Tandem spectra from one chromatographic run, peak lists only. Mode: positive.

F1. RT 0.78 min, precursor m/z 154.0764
strong (>30%): 154.0747
medium (5-30%): 96.0329 105.0418 113.9664 114.0420 115.0068 133.0186 151.0289
weak (<5%): 78.0240 117.9336 125.0515 132.0435 134.0590 134.9758 135.9496 136.1100

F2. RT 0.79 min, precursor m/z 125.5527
strong (>30%): 88.9501 99.0023 115.0071 117.0354

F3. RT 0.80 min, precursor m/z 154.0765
strong (>30%): 154.0749
medium (5-30%): 87.0286 105.0381 114.0416 125.0524 134.0593
weak (<5%): 106.0336 115.0039 117.9345 125.9594 129.0050 133.0125 133.0509 134.0172 136.1050 137.1052 144.0258 149.0089 151.0267

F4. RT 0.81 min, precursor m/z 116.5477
strong (>30%): 99.0070 105.0387 114.0415
medium (5-30%): 114.1011

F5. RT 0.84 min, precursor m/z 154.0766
strong (>30%): 154.0754
medium (5-30%): 96.0334 105.0371 134.0591
weak (<5%): 86.0104 87.0284 112.9932 114.0433 115.0081 118.0984 123.0492 124.0426 125.0537 127.9796 131.9705 133.0188 135.0623 136.1030 149.0157 151.0291 152.0295

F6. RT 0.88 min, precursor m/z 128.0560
strong (>30%): 105.0377 114.0445
medium (5-30%): 117.0527 126.0524

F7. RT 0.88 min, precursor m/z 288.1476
strong (>30%): 154.0760 288.1459
medium (5-30%): 125.0529 157.0855 228.1240
weak (<5%): 95.0883 102.0533 105.0416 119.0913 148.0626 155.0510 155.0811 163.0796 189.0566 207.1241 221.1268 241.0370 242.0471 242.1367 244.1428 245.1388 270.1687 271.0172

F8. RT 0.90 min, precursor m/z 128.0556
strong (>30%): 105.0394 114.0442
medium (5-30%): 99.0046 99.0857 106.0413 108.0804 115.0015 116.0432 117.0500 118.0548

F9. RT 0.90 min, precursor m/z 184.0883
strong (>30%): 126.0468 184.0883
medium (5-30%): 97.9682 102.0894 107.9510 112.9797 117.0418 119.0384 129.9580 133.9757 135.0510 135.1010 154.0732 162.0033
weak (<5%): 144.0411

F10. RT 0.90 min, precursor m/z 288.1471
strong (>30%): 154.0750 288.1449
medium (5-30%): 157.0854
weak (<5%): 88.0413 95.0838 102.0539 107.0702 114.0429 116.0467 123.0788 125.0529 153.9776 156.0723 158.0847 191.0587 209.0666 221.1247 228.1290 229.1352 241.0416 242.0444 259.0556 269.1599 272.1645

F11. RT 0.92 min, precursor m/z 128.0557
strong (>30%): 96.0328 105.0387 114.0432
medium (5-30%): 78.0222 99.0031 106.0440 109.1050 110.9787
weak (<5%): 115.0900

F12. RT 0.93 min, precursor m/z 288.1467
strong (>30%): 154.0758
medium (5-30%): 157.0846 288.1443
weak (<5%): 105.0381 116.0496 125.0537 155.0744 189.0424 243.1350 269.1625

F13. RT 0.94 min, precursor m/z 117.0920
strong (>30%): 96.0317 114.0442 117.0928
medium (5-30%): 99.0773 105.0364 108.0208 115.0021

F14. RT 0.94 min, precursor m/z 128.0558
strong (>30%): 99.0032 105.0392 114.0439
medium (5-30%): 115.0073 115.8417

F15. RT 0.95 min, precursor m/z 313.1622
strong (>30%): 293.1568
medium (5-30%): 121.0236 139.0356 175.0042 195.1189 197.0277 197.0785 205.0480 235.1132 294.1611 298.1826 313.1619
weak (<5%): 119.0231 135.1003 137.0366 149.0498 154.0775 157.0694 159.0580 171.0166 177.0672 179.0636 195.0801 206.0339 259.1401 273.0875 281.1605 295.1548

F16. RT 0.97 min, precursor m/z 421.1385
strong (>30%): 157.0829 193.0526 211.0675 241.0362 287.0389 305.0509 421.1329
medium (5-30%): 173.0508 174.0515 191.0508 194.0625 204.0157 207.0627 209.0682 217.1052 229.0781 259.0119 259.0473 260.0480 287.1260 288.0518 289.0891 304.8719 306.0423 307.1068 307.1518 331.0846 375.1241

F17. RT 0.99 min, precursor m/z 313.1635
strong (>30%): 293.1528
medium (5-30%): 135.0252 135.0956 137.0391 139.0370 143.9812 154.0761 157.0852 177.0692 177.1146 179.0665 195.0754 197.0762 211.0409 215.0388 235.1087 235.2012 236.1541 237.0562 246.0827 254.0750 254.9667 275.1469 285.0622 293.3064 294.1554 311.2457
weak (<5%): 311.1719

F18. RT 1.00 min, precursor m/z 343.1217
strong (>30%): 307.1436 343.1193
medium (5-30%): 99.1141 149.0089 157.0833 161.0977 173.0459 183.1443 191.0605 205.0376 207.0549 209.0684 227.0397 227.0697 228.0423 229.0438 245.0445 247.0903 267.0605 306.1268 309.8071 325.2133
weak (<5%): 163.0724 221.1331 269.8968 308.1491 324.1228 341.2649

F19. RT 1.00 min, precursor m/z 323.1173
strong (>30%): 207.0337 323.1169
medium (5-30%): 130.9777 148.9882 154.0753 171.0289 189.0138 205.0341 208.0249 209.0386 210.0730 229.0403 305.2852 311.0088 321.1400 321.1651
weak (<5%): 149.9925

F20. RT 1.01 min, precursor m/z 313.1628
strong (>30%): 293.1539
medium (5-30%): 137.0364 139.0399 154.0734 175.0533 179.0164 179.0647 182.0040 195.0832 197.0251 197.0773 215.0480 217.0998 284.1873 294.1599 298.1823 303.0775 311.1459 313.1610
weak (<5%): 255.1525

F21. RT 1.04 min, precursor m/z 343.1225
strong (>30%): 191.0587 209.0699 227.0339 307.1502
medium (5-30%): 133.0420 170.1162 190.0771 192.0618 209.0255 210.0692 227.0762 227.1085 229.0355 245.0490 256.2976 270.0230 273.0760 300.0418 305.1327 307.1075 307.2117 307.7463 323.8693 323.9282 324.1566 328.1295 341.1660 343.1230

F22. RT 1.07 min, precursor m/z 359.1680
strong (>30%): 157.0786
medium (5-30%): 134.9966 157.1225 174.0343 207.0304 207.0502 213.0621 223.0465 224.9947 226.0714 226.9391 241.0542 243.0274 282.1601 300.0311 311.1280 343.2188 348.8974 357.1451

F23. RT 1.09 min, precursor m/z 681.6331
strong (>30%): 154.0744 547.5308
medium (5-30%): 114.0446 156.0700 173.0429 191.0568 193.0552 209.0694 221.1236 297.2997 307.1333 432.9508 453.1830 503.0117 530.9958 546.0273 547.8030 548.0302 549.7388 550.8843 554.1917 557.0335 589.1042 614.5804 615.0836 663.6303 675.9903
weak (<5%): 568.0258

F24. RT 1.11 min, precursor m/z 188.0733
strong (>30%): 144.0834 147.0676 188.0699
medium (5-30%): 102.9894 134.9388 146.0565 180.1074

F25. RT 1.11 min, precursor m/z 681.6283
strong (>30%): 154.0757 307.1445 614.5802
medium (5-30%): 189.0414 191.0492 209.0672 221.1235 338.9115 339.9508 345.0398 353.9074 406.9984 431.9477 447.7805 475.5093 480.5413 500.4882 540.9924 545.4213 547.5380 548.0380 548.5400 551.0073 556.5381 558.9014 586.9854 616.5894 636.3539

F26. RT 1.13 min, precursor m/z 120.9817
strong (>30%): 84.9603 102.9662 120.9791

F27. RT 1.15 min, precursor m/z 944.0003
strong (>30%): 943.9956
medium (5-30%): 157.0899 467.0579 569.8095 596.8741 675.9138 699.4388
weak (<5%): 309.8359 847.1318 914.5887

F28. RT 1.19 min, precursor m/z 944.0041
strong (>30%): 943.9938
medium (5-30%): 157.0849 341.2390 383.9933 677.2037 768.1667 876.7390

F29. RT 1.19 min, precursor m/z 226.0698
strong (>30%): 154.0491 159.9693 173.9339 198.0775 209.0692 216.9680 226.0676

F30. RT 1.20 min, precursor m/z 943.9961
strong (>30%): 943.9931
medium (5-30%): 432.4725 636.7295 643.9800 714.7316 737.7380 776.8641 810.4077 810.9058 811.7971 816.7296 941.9992
weak (<5%): 927.5801

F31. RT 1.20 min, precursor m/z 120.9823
strong (>30%): 84.9611 102.9705 120.9807
medium (5-30%): 88.0208 102.9895

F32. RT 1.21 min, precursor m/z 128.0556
strong (>30%): 96.0318 99.0004 114.0423

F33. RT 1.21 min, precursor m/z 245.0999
strong (>30%): 245.1012
medium (5-30%): 154.9538 170.9617 173.0498 186.0781 222.0049

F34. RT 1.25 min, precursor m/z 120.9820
strong (>30%): 84.9607 102.9710
medium (5-30%): 97.0061 120.9812

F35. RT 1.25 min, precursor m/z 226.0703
strong (>30%): 157.0839 226.0678
medium (5-30%): 141.9731 154.0526 197.0820 207.0619

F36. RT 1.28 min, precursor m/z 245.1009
strong (>30%): 245.1016
medium (5-30%): 84.9648 141.0041 189.0926 211.1003 227.0746

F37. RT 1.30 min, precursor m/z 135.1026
strong (>30%): 105.5217 117.0915 135.1037

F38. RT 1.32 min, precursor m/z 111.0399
strong (>30%): 99.5312
medium (5-30%): 93.9862 107.5144 108.5443

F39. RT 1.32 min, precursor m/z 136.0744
strong (>30%): 136.0737
medium (5-30%): 119.0000 131.9801
weak (<5%): 117.0902

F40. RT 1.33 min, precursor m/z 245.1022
strong (>30%): 245.0989
medium (5-30%): 120.0846 182.9027 210.9566 227.0310 229.1156
weak (<5%): 165.0435

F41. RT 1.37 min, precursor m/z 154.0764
strong (>30%): 105.0388 106.9922 118.9397 125.0056 132.0436 134.0142 141.0499
medium (5-30%): 89.9368

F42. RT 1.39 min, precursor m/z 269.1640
strong (>30%): 101.0588 145.0842 157.0847
medium (5-30%): 89.0619 158.0785 163.0975 198.9330 206.9961 207.1177 223.0474 225.1374 229.0771 229.1211 234.9584 241.0593 250.9408 252.9622
weak (<5%): 160.2057

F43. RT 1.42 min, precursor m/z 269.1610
strong (>30%): 101.0580 157.0854 269.1633
medium (5-30%): 99.0420 117.0927 119.0753 145.0903 146.0864 157.0458 186.0505 189.1126 195.1272 201.9463 203.9076 210.9592 225.1473 228.1048 229.1205 234.9562 250.1577 252.9624 260.9111
weak (<5%): 222.8483

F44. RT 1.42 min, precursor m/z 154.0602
strong (>30%): 154.0582
medium (5-30%): 78.0633 105.0369 107.0520 111.0675 117.9367 118.0996 119.0385 136.9561
weak (<5%): 133.0170 135.8916 136.0685 149.0107

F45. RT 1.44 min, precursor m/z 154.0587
strong (>30%): 154.0578
medium (5-30%): 110.0292 113.9630 125.0929 131.9735 145.0133
weak (<5%): 105.0363

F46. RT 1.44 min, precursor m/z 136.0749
strong (>30%): 117.0920 136.0737

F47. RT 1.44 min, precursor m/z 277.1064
strong (>30%): 277.1067
medium (5-30%): 139.0339 144.0790 186.0620 198.9308 207.0516 212.8953 219.0564 235.0394 235.1691 237.0711 252.9572 253.9662 259.0806

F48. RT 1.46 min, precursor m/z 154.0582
strong (>30%): 154.0584
medium (5-30%): 125.0001 131.9751 133.9816 136.0727 141.0516

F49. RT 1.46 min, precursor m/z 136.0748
strong (>30%): 136.0738
medium (5-30%): 109.1034 115.0047

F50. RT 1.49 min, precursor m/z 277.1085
strong (>30%): 277.1055
medium (5-30%): 157.0868 181.0686 194.0005 194.9065 209.0649 212.9150 216.9633 219.0589 247.0822 252.9744 257.9729 266.9694
weak (<5%): 205.7884

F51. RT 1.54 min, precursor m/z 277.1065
strong (>30%): 234.9524 277.1052
medium (5-30%): 115.0076 134.9417 186.9093 191.0885 198.9572 209.0732 213.9171 230.9329 237.0684 248.9399 257.9675 266.9550 275.0555
weak (<5%): 191.1399 224.0275 235.0192

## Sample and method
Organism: Homo sapiens
Instrument: maXis
Study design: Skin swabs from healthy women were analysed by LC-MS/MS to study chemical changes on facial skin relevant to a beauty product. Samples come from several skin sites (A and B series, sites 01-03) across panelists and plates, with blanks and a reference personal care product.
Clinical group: healthy
Material: facial skin swab
Extract: ethanol-water 1:1
Method: C18 reverse phase, ESI positive, maXis
Dataset: Shiseido skin samples
